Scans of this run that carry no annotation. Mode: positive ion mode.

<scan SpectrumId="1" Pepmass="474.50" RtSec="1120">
<x>465.264 445.119 471.332 341.019 429.089 461.330 445.324 464.314 446.123 184.073 431.085 277.214 221.087 451.359 463.341 450.354 369.120 359.207 147.066 443.312 472.339 342.019 466.252 401.305 468.386 249.186 461.195 457.279 453.283 430.096 462.347 451.290 421.331 437.341 447.112 447.342</x>
<intensity>100 73 68 66 60 50 50 47 40 34 33 32 32 30 30 29 29 28 28 27 27 27 26 25 25 25 24 24 24 22 21 21 21 21 20 20</intensity>
</scan>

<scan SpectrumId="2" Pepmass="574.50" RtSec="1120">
<x>512.413 553.313 561.484 495.387 559.460 556.439 561.349 571.336 555.312 563.324 557.435 489.319 559.387 133.085 513.421 279.232 562.493 562.325 539.421 560.476 565.338 554.313 551.329 177.112 565.424 560.344 572.362 277.215 517.375 567.280 461.371 543.465</x>
<intensity>100 100 57 55 51 45 36 35 35 34 34 34 33 27 27 25 23 23 23 22 19 18 17 15 15 15 14 14 14 14 13 13</intensity>
</scan>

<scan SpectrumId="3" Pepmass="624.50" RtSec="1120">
<x>620.437 610.180 621.421 556.442 615.446 355.070 619.493 617.454 600.462 611.182 557.446 622.427 612.179 533.348 609.453 601.473 605.374 607.423 613.189 357.069 616.435 607.241 356.073 539.420 133.087 604.409 618.463 603.409 619.377 221.088 614.179 603.329 613.424 546.335 613.323 608.370</x>
<intensity>100 74 69 68 52 50 50 48 44 35 33 30 26 22 22 19 19 18 18 18 18 16 16 15 15 14 14 14 13 12 12 11 10 10 10 9</intensity>
</scan>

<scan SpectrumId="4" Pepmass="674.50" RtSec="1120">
<x>600.470 577.367 664.466 601.467 651.252 583.431 621.394 665.463 429.089 578.373 665.398 667.417 663.426 659.326 658.410 430.091 652.391 184.073 666.415 663.332 671.411 579.381 654.378 341.018 133.084 653.260 431.099 342.014 89.059 597.256 355.072 647.444 585.462 672.381 657.384 381.107</x>
<intensity>100 65 63 57 47 40 35 34 31 31 27 26 24 24 23 22 22 21 21 20 19 19 19 18 18 17 16 15 15 15 14 14 14 13 13 13</intensity>
</scan>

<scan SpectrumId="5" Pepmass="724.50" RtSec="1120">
<x>644.496 184.073 708.480 709.462 621.401 645.507 665.424 703.581 622.404 381.103 713.427 365.134 646.504 706.479 701.365 717.567 704.576 710.474 691.476 705.583 707.386 666.432 627.459 722.534 722.443 711.441 628.461 133.084 703.382 706.371 702.564 623.413 701.547 720.493 718.573</x>
<intensity>100 51 45 39 39 27 23 18 17 16 15 14 13 12 11 10 10 9 9 9 9 9 9 9 8 8 8 8 8 7 7 7 7 7 7</intensity>
</scan>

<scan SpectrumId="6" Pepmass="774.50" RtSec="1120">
<x>758.566 184.074 759.574 760.580 761.588 688.517 756.556 185.076 752.515 737.445 762.579 689.526 753.495 757.560 738.456</x>
<intensity>100 51 48 39 16 9 6 6 4 4 4 4 3 3 3</intensity>
</scan>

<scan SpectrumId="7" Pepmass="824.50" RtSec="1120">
<x>820.527 806.573 808.585 810.599 732.545 184.074 816.571 807.572 821.528 811.606 809.591 822.548 804.564 817.487 761.461 818.614 812.606 753.477 811.532 733.553 813.522 813.599 709.453 812.675 818.515 805.579 811.383 801.601 734.553 755.488 812.509 800.552 820.617 814.507 815.467</x>
<intensity>100 87 66 65 62 59 49 49 48 33 32 30 26 24 21 19 19 14 14 13 13 13 12 12 11 11 11 11 10 10 10 10 9 9 9</intensity>
</scan>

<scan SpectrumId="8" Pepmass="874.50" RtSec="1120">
<x>776.577 800.552 871.401 854.550 869.458 856.545 797.506 856.424 616.464 713.469 860.213 837.531 820.604 777.576 857.546 852.622 851.435 658.437 851.600 680.395 865.492 627.530 862.420 660.424 864.509 870.532 584.499 604.478 859.471 858.605 860.384 855.514 854.484 732.328 548.513 861.536</x>
<intensity>100 60 57 55 54 52 52 51 38 38 34 33 33 32 31 31 30 29 28 28 27 27 25 25 24 23 22 21 21 21 21 21 21 21 20 20</intensity>
</scan>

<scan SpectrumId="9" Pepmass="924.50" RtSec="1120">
<x>918.586 915.401 919.599 905.527 910.529 921.507 907.201 918.031 905.486 909.549 901.539 546.326 916.398 914.185 840.242 906.262 904.578 676.405 752.324 627.521 820.520 911.493 814.312 912.547 920.645 828.263 919.949 884.260 914.547 796.507 888.227 908.255 912.465 904.369 913.499 902.331</x>
<intensity>100 61 52 41 41 40 36 31 30 30 30 30 29 29 28 28 28 27 26 24 23 22 22 22 21 21 19 19 18 18 18 17 17 17 17 17</intensity>
</scan>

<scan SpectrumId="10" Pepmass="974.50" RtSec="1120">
<x>965.535 963.599 960.604 964.435 548.316 962.643 972.632 962.155 968.655 796.518 956.149 546.335 918.206 966.553 958.151 814.269 964.663 906.187 960.455 951.494 916.146 962.582 959.613 967.545 966.180 956.477 954.333 676.386 840.233 969.672 972.546 953.501 692.372 956.981 952.563 920.179</x>
<intensity>100 74 66 63 60 58 58 58 56 52 52 48 46 45 45 43 42 41 39 39 39 37 37 37 37 36 36 33 32 32 32 31 31 31 31 31</intensity>
</scan>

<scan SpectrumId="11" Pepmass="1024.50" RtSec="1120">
<x>546.341 1006.674 1003.612 1014.610 1010.749 974.115 1019.560 1018.597 1006.399 796.529 1021.486 1002.607 1017.472 1006.520 1007.651 1017.765 1011.584 530.352 1022.777 1003.449 1012.583 1013.605 1020.432 1015.446 1009.021 1009.557 1009.775 1007.264 1003.941 1004.397 1002.447 1002.796 1002.027 1001.034 980.100 960.753</x>
<intensity>100 82 73 57 56 50 45 45 45 40 40 39 39 39 34 34 31 29 28 28 26 26 23 23 22 22 22 22 22 22 22 22 22 22 22 22</intensity>
</scan>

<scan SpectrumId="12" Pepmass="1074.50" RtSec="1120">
<x>1067.585 1050.665 1065.145 1061.358 1051.544 1071.562 1058.489 1069.565 530.373 1060.684 1068.702 1054.685 1064.050 1056.722 1071.647 1072.597 546.323 534.301 786.301 1066.575 1057.077 978.103 1054.573 1066.418 1056.618 1055.819 1056.058 1052.839 1053.095 1053.712 1052.456 1042.964 1029.608 938.247 928.204 861.039</x>
<intensity>100 95 66 66 66 60 59 56 55 51 45 44 44 44 41 41 40 39 38 37 37 35 33 29 29 29 29 29 29 29 29 29 29 28 27 26</intensity>
</scan>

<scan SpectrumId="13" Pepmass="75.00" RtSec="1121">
<x>59.050 69.046 53.003 61.033 60.053 53.038 60.082 70.066 51.022 65.042</x>
<intensity>100 17 17 14 13 7 5 5 4 3</intensity>
</scan>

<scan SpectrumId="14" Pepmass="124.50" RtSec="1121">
<x>118.087 58.066 59.050 65.039 121.028 91.055 59.072 73.065 77.037 122.096 72.081 108.082 106.066 93.065 58.029 67.054 119.090 70.068 60.052 100.077 109.056 79.052 120.085 84.084 114.091 116.073 109.010 55.056 62.930 89.060 94.068 80.046 51.023 56.049 86.098</x>
<intensity>100 48 30 20 14 13 10 10 10 10 9 8 7 7 7 7 7 6 6 6 6 6 5 5 5 4 4 4 4 4 3 3 3 3 3</intensity>
</scan>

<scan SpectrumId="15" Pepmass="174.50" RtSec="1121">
<x>158.152 135.044 149.022 77.038 107.048 105.033 163.074 105.069 161.094 156.083 162.113 91.053 102.091 135.101 93.059 65.038 57.069 55.054 158.095 133.062 73.064 141.070 163.037 117.063 131.084 79.053 163.124 115.053 112.894 142.069 159.078 171.153 132.078 103.051 123.114 121.030</x>
<intensity>100 45 37 36 35 28 21 21 19 18 17 17 17 13 13 13 12 12 12 12 12 12 12 11 11 11 11 11 11 11 10 10 10 10 10 10</intensity>
</scan>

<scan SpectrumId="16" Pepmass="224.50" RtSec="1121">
<x>149.023 205.157 161.097 220.181 217.103 159.063 219.176 207.167 203.107 222.117 141.000 165.055 158.027 91.053 214.087 93.069 199.120 73.063 129.071 121.098 145.103 204.137 209.151 206.163 127.113 185.100 203.147 147.082 135.118 109.100 147.115 77.038 215.144 119.086 105.068 112.895</x>
<intensity>100 87 36 31 29 29 27 24 22 21 19 19 18 17 17 17 16 16 15 14 13 13 13 13 13 12 12 12 12 12 12 12 12 12 11 11</intensity>
</scan>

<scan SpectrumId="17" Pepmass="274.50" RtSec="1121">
<x>149.024 256.302 150.027 270.315 205.087 121.031 235.172 270.284 57.070 95.086 161.097</x>
<intensity>100 12 9 6 5 4 4 4 3 3 3</intensity>
</scan>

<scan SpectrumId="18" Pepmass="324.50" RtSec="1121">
<x>163.077 304.302 147.080 105.034 303.233 164.079 131.085 313.245 112.897 116.054 91.054 309.229 305.305 307.241 301.138 285.219 95.086 320.294 81.070 133.097 267.212 279.230 317.118 314.249 312.329 197.928 175.111 283.176 137.136 148.084 271.197 291.255 199.164 119.086 223.171 321.128</x>
<intensity>100 21 21 19 15 11 11 8 8 8 6 6 6 6 6 5 5 5 5 5 5 5 5 4 4 4 4 4 4 4 4 4 4 4 4 3</intensity>
</scan>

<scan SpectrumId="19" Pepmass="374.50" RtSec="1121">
<x>163.075 365.138 299.162 164.079 257.074 199.073 105.035 343.152 149.024 366.138 271.151 347.258 341.270 85.029 367.228 335.271 337.311 227.126 372.345 57.071 165.084 351.193</x>
<intensity>100 23 17 17 14 13 13 9 9 6 6 6 5 5 4 3 3 3 3 3 3 3</intensity>
</scan>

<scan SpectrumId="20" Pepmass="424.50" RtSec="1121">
<x>400.342 401.347 410.298 421.235 85.029 408.290 399.258 390.266 409.292 413.274 400.254 414.338 402.360 385.291 59.059 387.209 373.287 341.264 411.254 133.087 315.181 271.154 404.270 409.187 299.160 403.220 406.261 112.893 403.315 412.298 411.319 405.242 419.310 421.341 422.225 185.118</x>
<intensity>100 46 30 22 21 20 17 14 13 12 11 11 10 10 10 9 9 9 8 8 8 8 8 8 8 8 7 7 7 7 7 7 7 6 6 6</intensity>
</scan>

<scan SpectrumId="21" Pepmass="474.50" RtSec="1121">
<x>465.260 464.316 341.016 471.330 461.318 445.120 443.311 184.073 429.085 459.319 457.311 463.336 468.399 472.340 133.085 445.325 463.279 431.353 403.323 451.287 435.317 451.366 359.207 459.189 147.070 453.323 462.332 417.320 450.356 342.020 466.263 221.084 402.341 466.324 465.361 437.344</x>
<intensity>100 71 71 58 52 44 39 38 37 35 33 33 32 31 30 30 29 29 28 28 28 27 27 27 27 26 25 25 25 24 24 24 24 22 22 22</intensity>
</scan>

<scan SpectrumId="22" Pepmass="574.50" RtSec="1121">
<x>553.313 512.418 559.471 561.482 563.338 556.434 554.327 489.322 559.382 539.409 561.312 560.474 565.343 557.445 513.420 495.396 572.359 550.390 560.384 133.087 562.324 279.229 562.396 571.328 555.308 560.313 567.308 551.382 281.251 566.453 550.613</x>
<intensity>100 98 75 59 58 56 40 35 35 34 33 33 32 31 29 29 27 24 23 22 21 21 19 19 18 18 17 17 16 16 15</intensity>
</scan>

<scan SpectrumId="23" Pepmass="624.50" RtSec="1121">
<x>620.438 621.418 610.185 556.442 619.488 615.438 617.453 355.073 600.468 611.191 619.379 612.189 622.415 601.476 557.442 616.442 603.405 533.343 613.189 618.455 539.404 356.071 605.349 608.393 607.351 546.338 605.419 583.446 607.233 613.420 221.086 609.455 357.069 607.430 604.419 133.086</x>
<intensity>100 85 74 65 61 58 55 42 41 38 35 34 31 31 29 26 23 23 22 18 17 16 15 15 14 14 13 13 13 13 12 12 12 11 11 11</intensity>
</scan>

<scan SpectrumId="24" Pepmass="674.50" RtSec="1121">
<x>600.466 664.457 665.429 577.374 601.475 621.396 651.256 429.088 578.367 666.444 657.351 659.386 671.468 667.329 355.069 653.260 184.069 667.400 583.441 653.383 133.085 657.477 651.375 647.448 655.442 654.432 668.416 655.326 658.429 602.477</x>
<intensity>100 91 77 43 32 31 28 28 19 19 17 17 17 15 15 15 15 14 14 14 13 12 11 11 11 11 11 10 10 10</intensity>
</scan>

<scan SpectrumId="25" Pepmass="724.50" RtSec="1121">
<x>644.490 184.073 709.450 708.490 621.401 645.496 703.574 722.517 665.417 627.467 718.567 623.392 622.405 705.585 365.136 704.571 717.377 721.502 714.466 710.453 381.118 715.301 712.439 715.527 716.504 713.447 707.413 707.566 628.478 177.113 666.417 691.444 667.417</x>
<intensity>100 60 43 41 39 27 21 19 16 14 14 14 13 12 12 12 12 11 11 11 10 10 10 10 10 9 9 9 8 8 8 8 8</intensity>
</scan>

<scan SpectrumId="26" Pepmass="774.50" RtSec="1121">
<x>758.576 759.578 184.075 760.588 761.594 688.529 756.558 752.516 185.078 762.599 753.493 737.463 757.563 758.221 759.233</x>
<intensity>100 50 49 39 12 7 6 5 4 4 4 4 4 4 3</intensity>
</scan>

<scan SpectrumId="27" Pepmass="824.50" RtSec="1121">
<x>820.528 806.574 808.592 810.607 184.077 807.567 732.550 821.534 809.599 816.576 812.626 804.560 822.529 817.597 805.563 811.607 733.554 753.483 818.594 437.211 761.447 812.534 814.557 802.525 817.475 807.646 802.621 815.457 801.499 797.525 811.524 819.519 813.279 399.253 763.457</x>
<intensity>100 82 63 56 49 45 37 36 33 32 23 21 21 20 19 18 17 16 15 15 14 13 12 11 11 10 9 9 9 9 9 8 8 7 7</intensity>
</scan>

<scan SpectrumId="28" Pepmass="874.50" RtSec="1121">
<x>776.566 854.499 855.541 864.460 777.563 871.370 796.531 546.336 850.626 676.400 798.520 871.472 853.518 861.479 858.575 601.510 797.517 868.985 863.605 872.426 856.545 866.535 657.466 870.216 867.552 865.563 851.483 833.486 602.460 863.480 859.589 581.291 540.530</x>
<intensity>100 92 83 72 71 69 63 59 57 56 55 49 48 44 44 40 40 40 40 39 39 39 38 35 35 35 35 34 33 33 33 32 31</intensity>
</scan>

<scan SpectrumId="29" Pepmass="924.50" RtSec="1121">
<x>918.589 920.579 901.551 906.273 916.451 919.601 698.366 902.572 915.424 910.563 796.521 676.399 909.542 864.485 921.450 908.230 808.281 824.276 905.511 912.259 913.571 548.321 913.898 911.556 886.266 907.525 920.182 908.577 903.089 911.334 693.416 826.262 888.622 832.267 908.538 908.867</x>
<intensity>100 35 34 32 27 26 25 24 22 21 20 20 20 19 19 19 19 18 18 18 17 17 16 16 16 15 15 15 15 14 14 14 14 13 13 13</intensity>
</scan>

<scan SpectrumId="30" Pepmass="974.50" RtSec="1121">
<x>962.615 963.649 796.548 964.640 953.230 956.564 954.128 544.303 812.298 958.596 962.404 954.482 953.570 546.344 958.178 604.272 971.489 967.587 678.395 748.316 958.912 957.504 534.324 692.387 686.427 900.211 694.387 963.468</x>
<intensity>100 63 53 50 47 47 47 43 43 42 42 42 42 40 40 37 37 37 35 32 31 31 31 31 31 30 27 26</intensity>
</scan>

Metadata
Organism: Homo sapiens
MS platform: TripleTOF 5600+
Study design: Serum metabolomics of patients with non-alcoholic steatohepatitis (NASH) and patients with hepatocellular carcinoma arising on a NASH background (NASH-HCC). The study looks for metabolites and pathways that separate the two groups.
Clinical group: NASH without carcinoma
Material: serum
Method: SWATH positive mode
Study: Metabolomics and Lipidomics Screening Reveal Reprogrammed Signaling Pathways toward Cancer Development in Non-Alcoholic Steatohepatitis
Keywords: NASH, HCC, Cancer, Metabolomics
